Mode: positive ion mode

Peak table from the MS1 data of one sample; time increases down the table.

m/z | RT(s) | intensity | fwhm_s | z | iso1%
298.857 | 135 | 1.3e1 | 10 | - | -
377.842 | 135 | 1.2e1 | 7 | - | -
161.968 | 135 | 1.2e1 | 7 | - | -
118.962 | 135 | 1.1e1 | 16 | - | -
102.003 | 135 | 3.0e0 | 7 | - | -
109.964 | 136 | 1.3e1 | 6 | - | -
381.843 | 136 | 9.7e0 | 9 | - | -
243.883 | 136 | 9.1e0 | 9 | - | -
345.810 | 136 | 6.7e0 | 5 | - | -
285.846 | 136 | 5.1e0 | 4 | - | -
281.045 | 137 | 1.7e1 | 14 | - | -
144.965 | 137 | 1.3e1 | 6 | - | -
259.847 | 137 | 7.1e0 | 11 | - | -
402.755 | 137 | 5.1e0 | 8 | - | -
108.515 | 138 | 1.0e1 | 17 | - | -
283.046 | 138 | 5.0e0 | 11 | - | -
128.951 | 139 | 2.1e1 | 27 | - | -
182.961 | 139 | 2.0e1 | 14 | - | -
100.083 | 139 | 8.1e0 | 8 | - | -
100.960 | 140 | 2.0e1 | 15 | - | -
188.974 | 141 | 9.1e0 | 8 | - | -
184.922 | 141 | 9.1e0 | 15 | - | -
128.032 | 142 | 8.4e0 | 10 | - | -
163.966 | 142 | 7.8e0 | 10 | - | -
381.837 | 143 | 1.1e1 | 10 | - | -
403.736 | 143 | 5.1e0 | 14 | - | -
112.957 | 144 | 1.5e1 | 7 | - | -
119.957 | 144 | 1.2e1 | 10 | - | -
149.955 | 144 | 5.9e0 | 19 | - | -
199.921 | 144 | 4.1e0 | 9 | - | -
488.719 | 144 | 3.3e0 | 10 | - | -
385.105 | 145 | 1.7e1 | 7 | - | -
110.974 | 145 | 1.4e1 | 15 | - | -
379.836 | 145 | 1.2e1 | 14 | - | -
146.952 | 145 | 1.1e1 | 9 | - | -
260.880 | 145 | 9.9e0 | 17 | - | -
135.972 | 146 | 1.8e1 | 9 | - | -
155.004 | 146 | 1.4e1 | 7 | - | -
158.001 | 146 | 1.2e1 | 24 | - | -
211.427 | 146 | 8.1e0 | 7 | - | -
493.742 | 146 | 5.1e0 | 10 | - | -
377.836 | 147 | 1.3e1 | 8 | - | -
111.017 | 148 | 1.2e1 | 7 | - | -
181.925 | 148 | 9.1e0 | 6 | - | -
445.772 | 148 | 8.1e0 | 6 | - | -
181.930 | 149 | 6.1e0 | 12 | - | -
185.985 | 150 | 2.5e1 | 10 | - | -
109.968 | 150 | 1.8e1 | 8 | - | -
199.921 | 150 | 4.1e0 | 9 | - | -
144.963 | 151 | 1.4e1 | 19 | - | -
298.084 | 151 | 1.2e1 | 6 | - | -
118.965 | 151 | 9.7e0 | 11 | - | -
313.899 | 151 | 9.1e0 | 10 | - | -
155.964 | 151 | 8.1e0 | 10 | - | -
281.048 | 152 | 2.0e1 | 13 | - | -
301.861 | 152 | 1.2e1 | 10 | - | -
161.970 | 152 | 1.0e1 | 6 | - | -
195.988 | 152 | 4.1e0 | 9 | - | -
114.961 | 153 | 2.1e1 | 13 | - | -
128.031 | 153 | 8.1e0 | 9 | - | -
183.962 | 154 | 1.0e1 | 6 | - | -
124.955 | 154 | 9.1e0 | 12 | - | -
133.932 | 154 | 4.4e0 | 11 | - | -
185.923 | 155 | 1.0e1 | 10 | - | -
127.975 | 155 | 6.1e0 | 7 | - | -
384.836 | 156 | 1.7e1 | 34 | - | -
223.987 | 156 | 1.1e1 | 8 | - | -
153.123 | 157 | 8.1e0 | 10 | - | -
131.964 | 157 | 7.1e0 | 15 | - | -
121.953 | 157 | 7.0e0 | 6 | - | -
502.717 | 157 | 4.1e0 | 9 | - | -
383.839 | 158 | 1.7e1 | 18 | - | -
144.994 | 158 | 9.8e0 | 7 | - | -
382.836 | 159 | 2.1e1 | 6 | - | -
341.815 | 159 | 1.6e1 | 15 | - | -
158.080 | 159 | 1.5e1 | 8 | - | -
379.827 | 159 | 1.0e1 | 10 | - | -
300.859 | 160 | 1.9e1 | 14 | - | -
103.962 | 161 | 1.2e1 | 9 | - | -
405.738 | 161 | 5.1e0 | 10 | - | -
399.757 | 161 | 4.1e0 | 9 | - | -
119.961 | 162 | 1.9e1 | 38 | - | -
155.970 | 162 | 1.2e1 | 34 | - | -
102.506 | 162 | 1.1e1 | 13 | - | -
155.004 | 163 | 1.4e1 | 13 | - | -
385.833 | 164 | 1.4e1 | 6 | - | -
381.836 | 164 | 1.2e1 | 13 | - | -
221.084 | 164 | 8.1e0 | 8 | - | -
152.969 | 164 | 3.0e0 | 8 | - | -
376.833 | 165 | 1.1e1 | 12 | - | -
343.821 | 165 | 6.7e0 | 11 | - | -
386.835 | 166 | 1.8e1 | 19 | - | -
223.992 | 167 | 9.1e0 | 10 | - | -
243.885 | 168 | 1.7e1 | 5 | - | -
379.839 | 168 | 1.4e1 | 6 | - | -
126.968 | 168 | 1.2e1 | 19 | - | -
440.773 | 168 | 6.1e0 | 14 | - | -
128.950 | 169 | 2.3e1 | 12 | - | -
178.989 | 169 | 2.3e1 | 23 | - | -
155.003 | 170 | 2.0e1 | 15 | - | -
381.850 | 170 | 1.4e1 | 6 | - | -
153.126 | 170 | 9.1e0 | 17 | - | -
149.986 | 170 | 6.1e0 | 9 | - | -
112.015 | 171 | 1.6e1 | 9 | - | -
189.932 | 171 | 6.1e0 | 8 | - | -
156.983 | 172 | 1.8e1 | 8 | - | -
183.927 | 172 | 1.0e1 | 6 | - | -
267.895 | 173 | 2.2e1 | 17 | - | -
112.956 | 173 | 2.0e1 | 20 | - | -
149.935 | 173 | 1.4e1 | 6 | - | -
188.980 | 174 | 1.0e1 | 22 | - | -
108.516 | 175 | 1.1e1 | 21 | - | -
158.001 | 175 | 1.1e1 | 5 | - | -
124.959 | 175 | 1.1e1 | 15 | - | -
441.779 | 175 | 6.4e0 | 9 | - | -
100.082 | 175 | 4.1e0 | 10 | - | -
381.840 | 176 | 1.5e1 | 6 | - | -
117.933 | 178 | 1.5e1 | 6 | - | -
380.848 | 178 | 1.4e1 | 10 | - | -
116.966 | 178 | 1.3e1 | 10 | - | -
255.855 | 178 | 6.1e0 | 8 | - | -
159.963 | 180 | 2.1e1 | 21 | - | -
131.974 | 180 | 6.0e0 | 8 | - | -
156.973 | 182 | 2.1e1 | 10 | - | -
300.861 | 182 | 1.4e1 | 10 | - | -
454.765 | 182 | 4.1e0 | 8 | - | -
220.429 | 182 | 3.0e0 | 8 | - | -
185.987 | 183 | 2.4e1 | 39 | - | -
259.853 | 183 | 1.1e1 | 12 | - | -
550.659 | 183 | 3.0e0 | 7 | - | -
382.842 | 184 | 2.3e1 | 16 | - | -
147.954 | 184 | 1.7e1 | 21 | - | -
297.084 | 185 | 2.3e1 | 10 | - | -
301.864 | 185 | 1.5e1 | 10 | - | -
158.005 | 186 | 1.4e1 | 8 | - | -
149.984 | 186 | 4.1e0 | 10 | - | -
302.858 | 187 | 1.5e1 | 4 | - | -
178.993 | 187 | 1.5e1 | 20 | - | -
211.430 | 187 | 8.1e0 | 22 | - | -
495.970 | 188 | 1.9e1 | 5 | - | -
388.845 | 188 | 7.1e0 | 9 | - | -
146.056 | 189 | 1.9e1 | 4 | - | -
126.968 | 189 | 1.5e1 | 13 | - | -
114.038 | 189 | 1.5e1 | 8 | - | -
281.049 | 190 | 2.2e1 | 26 | - | -
142.963 | 193 | 1.7e1 | 7 | - | -
384.831 | 193 | 1.6e1 | 4 | - | -
155.969 | 193 | 1.2e1 | 9 | - | -
171.152 | 193 | 5.1e0 | 8 | - | -
298.084 | 194 | 1.0e1 | 15 | - | -
103.962 | 195 | 1.4e1 | 13 | - | -
381.835 | 196 | 1.6e1 | 14 | - | -
147.954 | 196 | 1.2e1 | 5 | - | -
179.994 | 196 | 9.1e0 | 6 | - | -
439.760 | 196 | 7.1e0 | 8 | - | -
208.947 | 196 | 6.1e0 | 6 | - | -
135.968 | 197 | 1.7e1 | 11 | - | -
267.897 | 197 | 1.2e1 | 11 | - | -
161.968 | 197 | 1.2e1 | 15 | - | -
102.505 | 197 | 9.1e0 | 11 | - | -
142.988 | 198 | 2.3e1 | 12 | - | -
380.841 | 198 | 1.7e1 | 9 | - | -
159.965 | 198 | 1.2e1 | 11 | - | -
124.962 | 198 | 1.2e1 | 11 | - | -
185.982 | 199 | 1.9e1 | 16 | - | -
158.003 | 199 | 1.1e1 | 12 | - | -
144.962 | 199 | 9.1e0 | 7 | - | -
102.505 | 200 | 9.1e0 | 11 | - | -
306.896 | 200 | 7.4e0 | 8 | - | -
256.847 | 200 | 5.1e0 | 5 | - | -
185.930 | 201 | 1.7e1 | 9 | - | -
112.015 | 201 | 1.4e1 | 11 | - | -
124.957 | 201 | 1.2e1 | 8 | - | -
110.972 | 202 | 7.1e0 | 8 | - | -
145.048 | 204 | 2.2e1 | 7 | - | -
170.097 | 204 | 7.9e0 | 8 | - | -
223.060 | 205 | 1.3e1 | 11 | - | -
127.035 | 206 | 1.3e1 | 7 | - | -
102.508 | 206 | 7.7e0 | 8 | - | -
236.943 | 208 | 1.7e1 | 10 | - | -
195.918 | 208 | 1.0e1 | 9 | - | -
109.965 | 209 | 9.1e0 | 8 | - | -
382.844 | 210 | 2.4e1 | 10 | - | -
281.046 | 211 | 2.0e1 | 6 | - | -
296.881 | 212 | 5.1e0 | 7 | - | -
382.836 | 213 | 2.4e1 | 23 | - | -
385.838 | 213 | 1.6e1 | 8 | - | -
178.990 | 213 | 1.6e1 | 9 | - | -
457.118 | 213 | 1.1e1 | 6 | - | -
305.987 | 213 | 7.1e0 | 4 | - | -
147.953 | 214 | 1.6e1 | 15 | - | -
381.840 | 214 | 1.2e1 | 13 | - | -
184.923 | 214 | 1.0e1 | 10 | - | -
183.925 | 214 | 9.1e0 | 8 | - | -
208.945 | 215 | 8.1e0 | 11 | - | -
257.856 | 216 | 1.4e1 | 12 | - | -
102.968 | 216 | 7.1e0 | 7 | - | -
298.082 | 216 | 7.1e0 | 9 | - | -
124.962 | 217 | 1.4e1 | 8 | - | -
103.964 | 217 | 1.4e1 | 28 | - | -
